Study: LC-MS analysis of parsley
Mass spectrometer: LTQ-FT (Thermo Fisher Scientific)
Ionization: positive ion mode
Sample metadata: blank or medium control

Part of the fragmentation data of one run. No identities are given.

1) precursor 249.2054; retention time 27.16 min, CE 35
100.945 <5>;
114.908 <25>;
116.960 <16>;
173.082 <100>;
175.106 <9>;
193.102 <6>;
203.152 <8>;
207.942 <9>;
208.959 <5>;
221.024 <4>;
231.110 <11>

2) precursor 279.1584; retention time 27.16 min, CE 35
148.966 <35>;
166.998 <23>;
204.803 <100>;
237.803 <52>;
260.888 <18>

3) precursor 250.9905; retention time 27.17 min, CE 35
98.958 <3>;
107.077 <3>;
136.074 <11>;
152.982 <4>;
172.964 <3>;
174.140 <16>;
174.919 <19>;
179.989 <6>;
181.216 <6>;
193.000 <4>;
195.103 <5>;
205.000 <9>;
208.905 <67>;
210.032 <80>;
222.985 <11>;
226.826 <17>;
227.865 <21>;
232.282 <15>;
233.030 <100>;
234.014 <6>;
235.054 <18>;
236.023 <3>

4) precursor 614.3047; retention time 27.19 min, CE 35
393.292 <16>;
475.928 <9>;
492.329 <44>;
502.096 <29>;
509.096 <100>;
525.930 <9>;
533.801 <7>;
558.171 <17>;
568.098 <27>;
569.553 <45>;
570.735 <53>;
572.122 <25>;
572.931 <12>;
577.826 <19>;
579.176 <22>;
584.263 <47>;
595.316 <35>;
596.319 <21>;
596.971 <32>

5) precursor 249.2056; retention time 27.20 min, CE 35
101.029 <5>;
115.098 <20>;
116.987 <15>;
173.022 <100>;
174.912 <7>;
193.122 <9>;
203.097 <5>;
207.850 <8>;
208.850 <3>;
221.055 <3>;
230.929 <14>

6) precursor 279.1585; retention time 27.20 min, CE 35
149.002 <36>;
166.983 <29>;
204.987 <100>;
221.139 <4>;
233.202 <3>;
237.192 <11>;
237.887 <54>;
260.888 <21>;
264.243 <3>

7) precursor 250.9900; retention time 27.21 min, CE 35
116.967 <8>;
136.073 <6>;
175.082 <8>;
180.083 <7>;
180.985 <4>;
208.914 <58>;
209.930 <56>;
223.075 <3>;
227.057 <9>;
233.029 <100>;
235.009 <32>;
235.765 <4>

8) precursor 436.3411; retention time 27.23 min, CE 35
278.760 <3>;
390.419 <14>;
391.064 <100>;
394.658 <5>;
418.457 <5>

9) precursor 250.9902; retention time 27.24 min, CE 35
116.899 <9>;
121.058 <4>;
135.132 <4>;
136.078 <8>;
137.125 <4>;
174.954 <36>;
193.082 <5>;
208.919 <48>;
210.018 <81>;
226.854 <10>;
227.911 <15>;
233.031 <100>;
233.972 <4>;
234.959 <13>;
241.905 <5>

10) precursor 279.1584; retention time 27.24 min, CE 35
149.018 <30>;
167.026 <15>;
204.903 <100>;
237.288 <7>;
237.992 <37>;
251.180 <3>;
260.931 <11>

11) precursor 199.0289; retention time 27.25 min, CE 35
66.993 <11>;
69.003 <33>;
72.043 <10>;
79.014 <13>;
81.083 <31>;
83.032 <53>;
86.082 <13>;
93.089 <24>;
94.951 <24>;
97.043 <53>;
99.995 <29>;
107.082 <36>;
111.016 <40>;
114.093 <20>;
121.054 <29>;
125.037 <14>;
128.126 <17>;
135.036 <12>;
157.038 <7>;
157.926 <100>;
163.199 <10>;
181.090 <13>

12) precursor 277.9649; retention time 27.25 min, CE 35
189.174 <3>;
235.147 <100>;
237.068 <31>;
260.004 <12>

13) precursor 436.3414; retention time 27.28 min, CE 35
390.925 <100>;
417.946 <9>

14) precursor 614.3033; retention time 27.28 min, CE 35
283.211 <13>;
421.343 <52>;
493.955 <13>;
526.851 <21>;
559.038 <23>;
567.873 <100>;
569.080 <10>;
570.717 <75>;
572.194 <39>;
572.981 <68>;
575.017 <9>;
577.529 <56>;
579.059 <24>;
595.783 <70>;
597.067 <21>

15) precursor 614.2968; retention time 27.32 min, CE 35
174.902 <12>;
356.179 <15>;
360.181 <57>;
394.751 <20>;
559.172 <24>;
567.967 <100>;
568.838 <14>;
572.808 <22>;
575.977 <54>;
583.988 <39>;
589.217 <30>;
595.946 <44>;
596.999 <51>

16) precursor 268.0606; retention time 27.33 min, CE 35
212.055 <100>;
227.047 <24>;
249.929 <15>;
252.168 <3>

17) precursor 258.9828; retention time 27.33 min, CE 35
218.047 <100>;
235.815 <4>;
240.033 <3>;
241.013 <8>

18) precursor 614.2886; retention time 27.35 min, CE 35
317.272 <65>;
524.796 <21>;
534.815 <7>;
540.018 <37>;
572.862 <52>;
577.366 <89>;
578.973 <36>;
588.858 <42>;
596.039 <66>;
596.908 <100>;
604.707 <17>;
608.905 <43>

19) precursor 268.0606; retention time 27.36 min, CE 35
120.071 <3>;
212.067 <100>;
226.919 <22>;
239.876 <3>;
244.964 <5>;
249.996 <13>

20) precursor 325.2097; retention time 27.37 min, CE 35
212.191 <4>;
213.146 <3>;
268.149 <47>;
269.155 <100>

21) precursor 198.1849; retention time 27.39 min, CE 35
66.998 <12>;
68.974 <42>;
71.022 <9>;
72.074 <25>;
78.957 <19>;
81.036 <39>;
83.048 <100>;
85.993 <16>;
93.092 <30>;
95.056 <35>;
97.092 <78>;
100.103 <26>;
106.926 <54>;
109.029 <9>;
111.052 <29>;
114.040 <18>;
121.106 <50>;
125.068 <18>;
128.160 <22>;
135.038 <11>;
157.027 <52>;
180.129 <30>

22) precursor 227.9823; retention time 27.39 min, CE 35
186.874 <100>;
210.084 <4>

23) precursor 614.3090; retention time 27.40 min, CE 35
501.684 <51>;
508.692 <79>;
510.027 <13>;
532.169 <28>;
557.492 <32>;
558.956 <17>;
568.404 <54>;
569.009 <16>;
570.873 <73>;
572.232 <22>;
572.865 <66>;
582.736 <24>;
585.566 <13>;
595.925 <100>;
596.756 <44>;
599.487 <39>

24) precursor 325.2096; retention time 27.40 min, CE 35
268.167 <57>;
269.162 <100>

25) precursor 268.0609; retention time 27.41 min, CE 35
212.098 <100>;
225.062 <3>;
226.860 <21>;
245.034 <5>;
249.940 <31>;
252.162 <7>;
253.012 <4>

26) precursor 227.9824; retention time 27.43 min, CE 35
186.963 <100>

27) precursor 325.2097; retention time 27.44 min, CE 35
268.166 <54>;
269.242 <100>

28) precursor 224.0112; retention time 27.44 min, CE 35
137.171 <4>;
151.975 <6>;
153.096 <11>;
164.959 <4>;
167.087 <4>;
178.004 <4>;
180.181 <3>;
182.976 <100>;
197.773 <4>;
200.983 <7>;
205.117 <10>;
207.021 <37>;
208.141 <20>;
209.058 <5>;
211.958 <4>

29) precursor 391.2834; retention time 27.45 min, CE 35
149.052 <100>;
150.049 <46>;
167.919 <10>;
212.068 <3>;
279.043 <20>;
279.969 <8>;
303.016 <4>;
307.220 <4>;
311.285 <4>;
346.287 <10>;
348.916 <4>;
350.914 <21>;
371.907 <3>;
373.687 <11>;
375.080 <14>;
384.010 <5>

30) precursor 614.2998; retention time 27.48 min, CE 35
314.185 <40>;
398.280 <13>;
414.802 <26>;
469.201 <57>;
484.023 <12>;
513.911 <23>;
518.195 <43>;
521.507 <16>;
552.419 <100>;
567.797 <30>;
573.270 <50>;
581.273 <15>;
585.038 <72>;
588.099 <50>;
595.839 <41>;
596.667 <64>;
604.774 <92>;
605.383 <14>

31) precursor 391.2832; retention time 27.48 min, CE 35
149.026 <100>;
150.059 <73>;
166.854 <35>;
167.971 <15>;
204.990 <3>;
257.322 <3>;
261.282 <7>;
278.794 <8>;
279.994 <35>;
305.238 <6>;
337.280 <8>;
351.010 <19>;
352.120 <3>;
361.264 <4>;
361.977 <4>;
365.135 <15>;
373.897 <7>;
374.939 <9>;
383.134 <9>

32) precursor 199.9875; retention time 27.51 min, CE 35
158.961 <100>

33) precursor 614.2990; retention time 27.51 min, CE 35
257.842 <19>;
327.115 <59>;
398.036 <44>;
449.941 <32>;
500.024 <32>;
526.202 <24>;
548.880 <18>;
553.419 <34>;
565.930 <11>;
568.167 <57>;
570.993 <26>;
572.561 <100>;
584.667 <89>;
595.889 <93>;
596.863 <52>;
599.873 <31>;
607.329 <13>

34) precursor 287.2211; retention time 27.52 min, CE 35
124.951 <9>;
157.001 <7>;
162.839 <12>;
177.207 <7>;
186.214 <8>;
199.155 <23>;
214.044 <13>;
222.944 <17>;
225.074 <61>;
230.939 <7>;
241.144 <5>;
245.009 <16>;
245.996 <62>;
246.863 <8>;
249.882 <9>;
250.931 <11>;
257.024 <17>;
268.195 <39>;
269.185 <100>;
270.131 <6>;
270.967 <47>;
278.183 <20>

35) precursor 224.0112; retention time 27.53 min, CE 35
137.004 <4>;
153.089 <14>;
154.132 <3>;
167.120 <7>;
168.016 <3>;
169.989 <4>;
182.993 <100>;
195.038 <6>;
200.888 <13>;
205.775 <23>;
207.108 <38>;
208.097 <34>

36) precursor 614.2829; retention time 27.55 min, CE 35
238.827 <33>;
492.591 <41>;
505.923 <58>;
516.789 <86>;
525.788 <25>;
536.878 <17>;
573.015 <86>;
586.072 <22>;
589.167 <74>;
596.411 <100>;
597.250 <46>

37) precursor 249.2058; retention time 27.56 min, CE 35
101.031 <4>;
114.949 <36>;
117.011 <13>;
173.002 <100>;
174.959 <11>;
203.139 <4>;
231.056 <11>

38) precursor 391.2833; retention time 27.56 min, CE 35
148.981 <100>;
149.959 <25>;
167.111 <19>;
168.045 <7>;
260.094 <4>;
261.197 <4>;
279.162 <11>;
280.125 <17>;
345.917 <7>;
347.308 <4>;
351.006 <7>;
374.191 <6>;
375.080 <5>;
376.984 <3>

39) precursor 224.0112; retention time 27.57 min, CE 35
97.114 <4>;
153.168 <14>;
164.970 <7>;
166.172 <5>;
177.997 <4>;
182.921 <100>;
206.194 <13>;
207.019 <39>;
208.012 <24>;
209.153 <4>;
212.183 <4>

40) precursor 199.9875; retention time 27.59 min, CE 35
158.935 <100>

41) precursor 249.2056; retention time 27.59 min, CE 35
114.980 <39>;
116.997 <13>;
173.050 <100>;
174.949 <8>;
190.995 <3>;
193.229 <5>;
202.996 <11>;
208.991 <4>;
220.957 <4>;
231.101 <16>

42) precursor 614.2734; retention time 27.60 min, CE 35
363.006 <5>;
498.888 <33>;
504.719 <17>;
540.870 <39>;
548.903 <19>;
550.462 <16>;
567.035 <12>;
570.891 <12>;
572.767 <22>;
573.475 <6>;
590.209 <42>;
595.533 <41>;
596.237 <6>;
597.149 <100>;
599.899 <5>;
608.698 <20>

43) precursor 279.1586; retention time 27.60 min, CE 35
148.958 <35>;
166.969 <20>;
201.035 <3>;
204.911 <100>;
237.847 <51>;
243.225 <4>;
260.938 <12>

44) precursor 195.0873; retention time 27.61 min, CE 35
89.011 <7>;
133.037 <4>;
137.998 <100>;
151.098 <5>;
153.963 <4>;
177.036 <16>;
178.999 <5>

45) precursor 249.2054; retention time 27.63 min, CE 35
100.995 <7>;
114.843 <30>;
116.995 <8>;
172.997 <100>;
174.949 <4>;
203.123 <6>;
206.890 <4>;
208.011 <7>;
231.047 <13>

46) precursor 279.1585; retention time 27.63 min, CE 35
149.022 <32>;
167.000 <18>;
201.166 <4>;
204.883 <100>;
235.114 <4>;
236.219 <4>;
237.758 <35>;
260.936 <20>

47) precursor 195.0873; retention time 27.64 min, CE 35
88.977 <6>;
110.062 <3>;
133.088 <6>;
138.031 <100>;
151.154 <7>;
176.958 <14>

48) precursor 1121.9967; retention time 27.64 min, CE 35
414.128 <4>;
444.082 <4>;
644.190 <3>;
646.663 <4>;
666.250 <14>;
683.191 <4>;
765.162 <4>;
778.102 <22>;
790.300 <8>;
858.316 <5>;
870.226 <7>;
878.140 <45>;
879.017 <10>;
890.143 <49>;
891.081 <7>;
990.154 <100>;
991.179 <28>;
1047.580 <3>

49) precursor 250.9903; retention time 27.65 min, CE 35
99.092 <5>;
117.033 <4>;
136.049 <6>;
137.182 <4>;
173.163 <4>;
173.910 <9>;
174.916 <23>;
179.956 <7>;
204.942 <4>;
207.048 <4>;
209.031 <45>;
209.940 <74>;
215.090 <3>;
222.874 <8>;
226.827 <14>;
227.963 <6>;
232.961 <100>;
234.048 <5>;
234.997 <14>;
236.008 <4>

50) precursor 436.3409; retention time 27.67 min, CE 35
148.992 <4>;
260.782 <3>;
390.944 <100>;
394.689 <10>;
417.760 <3>

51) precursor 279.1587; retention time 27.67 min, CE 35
149.035 <28>;
166.995 <19>;
201.075 <5>;
204.864 <100>;
237.876 <42>;
260.812 <11>

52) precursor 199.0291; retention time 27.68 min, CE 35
66.997 <8>;
69.041 <28>;
72.052 <10>;
78.892 <12>;
80.907 <30>;
82.973 <57>;
85.979 <12>;
93.066 <28>;
94.992 <25>;
97.029 <61>;
100.069 <17>;
107.094 <36>;
111.094 <39>;
114.122 <21>;
121.008 <31>;
125.112 <13>;
128.114 <19>;
135.068 <13>;
156.203 <10>;
157.887 <100>;
163.111 <10>;
181.158 <17>

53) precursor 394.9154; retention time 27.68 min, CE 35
119.950 <7>;
149.993 <13>;
207.932 <8>;
209.158 <46>;
211.080 <5>;
214.128 <7>;
263.179 <11>;
265.233 <18>;
281.125 <18>;
302.146 <14>;
304.060 <14>;
319.058 <9>;
335.367 <5>;
339.102 <17>;
349.201 <42>;
350.708 <47>;
354.032 <85>;
366.732 <14>;
368.987 <7>;
376.962 <100>;
378.958 <6>

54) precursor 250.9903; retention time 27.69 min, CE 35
98.929 <12>;
107.122 <4>;
117.066 <15>;
135.891 <7>;
137.132 <8>;
167.169 <5>;
174.008 <10>;
174.824 <28>;
175.852 <4>;
180.095 <11>;
193.180 <4>;
194.964 <11>;
204.844 <13>;
209.074 <60>;
209.998 <94>;
223.019 <7>;
226.823 <14>;
227.946 <23>;
233.094 <100>;
234.991 <13>;
236.021 <4>

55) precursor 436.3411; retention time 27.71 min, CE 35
149.126 <6>;
279.096 <3>;
390.385 <5>;
391.111 <100>;
394.734 <5>

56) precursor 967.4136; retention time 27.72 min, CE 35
854.004 <100>;
874.740 <76>;
909.398 <46>;
930.795 <96>;
939.443 <34>;
941.099 <63>;
948.557 <14>;
949.307 <13>;
951.497 <21>

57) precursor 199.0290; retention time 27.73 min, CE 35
66.959 <8>;
68.961 <26>;
72.086 <10>;
78.928 <13>;
80.989 <30>;
82.906 <46>;
93.075 <28>;
95.074 <18>;
97.111 <44>;
98.005 <7>;
100.058 <13>;
107.053 <32>;
109.059 <6>;
111.080 <48>;
114.083 <11>;
121.143 <27>;
125.155 <10>;
134.972 <7>;
157.935 <100>;
163.089 <8>;
180.227 <11>;
181.115 <11>

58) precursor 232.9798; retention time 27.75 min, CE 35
176.890 <4>;
191.808 <100>;
209.791 <18>;
218.007 <16>

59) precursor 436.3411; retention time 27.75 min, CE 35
391.011 <100>;
394.849 <5>;
418.075 <6>

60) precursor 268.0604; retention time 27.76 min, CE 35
184.142 <4>;
196.122 <7>;
212.092 <100>;
227.002 <23>;
240.179 <5>;
250.063 <21>;
251.987 <3>
